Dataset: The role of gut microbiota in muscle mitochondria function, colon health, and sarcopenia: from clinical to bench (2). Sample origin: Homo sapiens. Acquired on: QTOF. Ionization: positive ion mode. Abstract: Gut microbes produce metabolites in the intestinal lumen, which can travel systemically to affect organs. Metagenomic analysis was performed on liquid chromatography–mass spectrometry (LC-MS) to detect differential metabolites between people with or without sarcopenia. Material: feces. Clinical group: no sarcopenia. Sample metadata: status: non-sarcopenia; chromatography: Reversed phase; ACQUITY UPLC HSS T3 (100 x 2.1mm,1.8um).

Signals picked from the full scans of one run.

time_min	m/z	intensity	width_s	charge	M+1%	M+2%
2.95	263.139	4.1e3	4	1	18	-
2.95	246.008	1.6e3	3	-	-	-
2.96	230.043	1.2e4	2	1	9	-
2.96	190.050	2.4e3	3	-	-	-
2.99	245.186	4.0e3	3	1	14	-
3.03	185.097	3.0e3	3	-	-	-
3.04	110.065	1.3e4	3	1	6	-
3.04	82.071	2.3e3	3	-	-	-
3.06	203.032	1.3e4	3	1	7	-
3.06	229.097	5.1e3	3	1	13	-
3.06	277.003	3.2e3	4	1	25	-
3.06	181.049	1.8e3	4	1	17	-
3.06	383.073	1.8e3	3	-	-	-
3.06	283.109	1.7e3	5	1	20	-
3.06	221.012	1.7e3	4	-	-	-
3.07	388.254	3.1e4	2	1	12	2
3.07	393.209	1.8e4	2	1	12	-
3.07	231.113	1.3e4	3	1	12	-
3.07	158.096	4.8e3	3	1	9	-
3.07	371.227	2.6e3	2	-	-	-
3.07	267.119	2.2e3	4	1	14	-
3.07	409.182	2.1e3	2	-	-	-
3.07	214.086	1.4e3	3	-	-	-
3.09	279.170	2.0e3	3	1	19	-
3.11	276.180	2.3e3	3	-	-	-
3.11	225.111	1.4e3	22	-	-	-
3.12	269.113	6.8e3	2	1	13	-
3.16	244.097	2.5e4	2	1	10	-
3.16	231.113	3.5e3	3	-	-	-
3.16	185.109	2.1e3	5	-	-	-
3.16	183.096	1.4e3	14	-	-	-
3.18	252.123	3.2e3	3	-	-	-
3.19	342.170	6.1e3	3	1	19	-
3.21	289.118	1.8e3	3	-	-	-
3.21	167.106	1.4e3	23	-	-	-
3.21	243.113	1.8e3	3	-	-	-
3.21	301.118	1.4e3	6	-	-	-
3.23	241.097	3.9e3	6	1	13	-
3.24	432.280	3.6e4	2	1	13	2
3.24	437.235	1.4e4	2	1	14	-
3.24	317.113	1.2e4	3	1	13	-
3.24	453.209	2.1e3	2	-	-	-
3.24	188.070	1.6e3	3	-	-	-
3.24	415.253	1.5e3	2	-	-	-
3.25	283.108	7.9e3	3	1	14	-
3.31	235.182	9.6e5	5	1	13	1
3.31	86.097	4.5e4	4	1	4	-
3.31	257.163	4.2e3	4	1	13	-
3.33	265.144	1.5e3	3	-	-	-
3.36	279.170	1.7e3	4	-	-	-
3.36	393.151	1.7e3	3	-	-	-
3.36	442.269	1.6e3	3	-	-	-
3.38	476.306	3.5e4	2	1	13	3
3.38	481.262	1.2e4	2	1	16	-
3.38	497.235	1.7e3	2	-	-	-
3.39	268.063	1.5e3	3	-	-	-
3.41	281.092	3.3e3	5	1	19	-
3.41	171.092	1.4e3	3	-	-	-
3.43	183.093	3.2e3	5	-	-	-
3.46	124.076	4.4e3	2	-	-	-
3.50	239.121	1.9e3	6	1	21	-
3.51	520.332	2.8e4	2	1	14	2
3.51	525.287	7.8e3	3	1	19	-
3.53	185.109	2.1e3	3	1	17	-
3.53	146.060	1.7e3	2	-	-	-
3.55	301.118	3.2e3	3	1	14	-
3.56	209.117	6.0e3	3	1	14	-
3.56	249.110	5.7e3	3	1	10	-
3.56	227.128	3.3e3	4	1	11	-
3.56	323.159	1.6e3	2	1	22	-
3.62	126.091	1.4e3	3	-	-	-
3.63	564.358	1.5e4	2	1	17	4
3.63	569.313	4.7e3	2	1	21	-
3.64	233.128	4.5e3	3	1	12	-
3.64	272.137	2.2e3	3	-	-	-
3.64	250.155	2.0e3	3	-	-	-
3.68	348.144	1.8e3	3	1	20	-
3.70	260.186	2.0e3	3	-	-	-
3.73	608.384	7.9e3	2	1	18	-
3.73	240.159	3.9e3	9	1	14	-
3.73	613.339	2.2e3	3	1	26	-
3.78	251.175	1.7e3	4	-	-	-
3.79	180.978	1.5e3	57	-	-	-
3.80	265.101	1.5e3	3	-	-	-
3.82	652.410	3.0e3	2	1	25	-
3.82	256.964	1.5e3	57	-	-	-
3.88	269.143	2.8e3	3	-	-	-
3.88	241.147	2.0e3	4	1	17	-
3.88	291.125	1.9e3	3	-	-	-
3.89	268.202	2.2e3	3	1	22	-
3.90	235.108	7.0e3	3	1	11	-
3.90	257.090	4.6e3	3	1	11	-
3.90	401.207	1.9e3	3	1	24	-
3.91	696.435	1.6e3	3	1	27	-
3.92	249.160	4.3e3	2	1	12	-
3.99	280.152	1.9e3	9	-	-	-
4.00	258.170	6.4e3	8	1	15	-
4.02	302.138	2.0e3	3	1	24	-
4.07	146.060	2.6e4	3	1	9	-
4.07	222.076	1.5e3	3	-	-	-
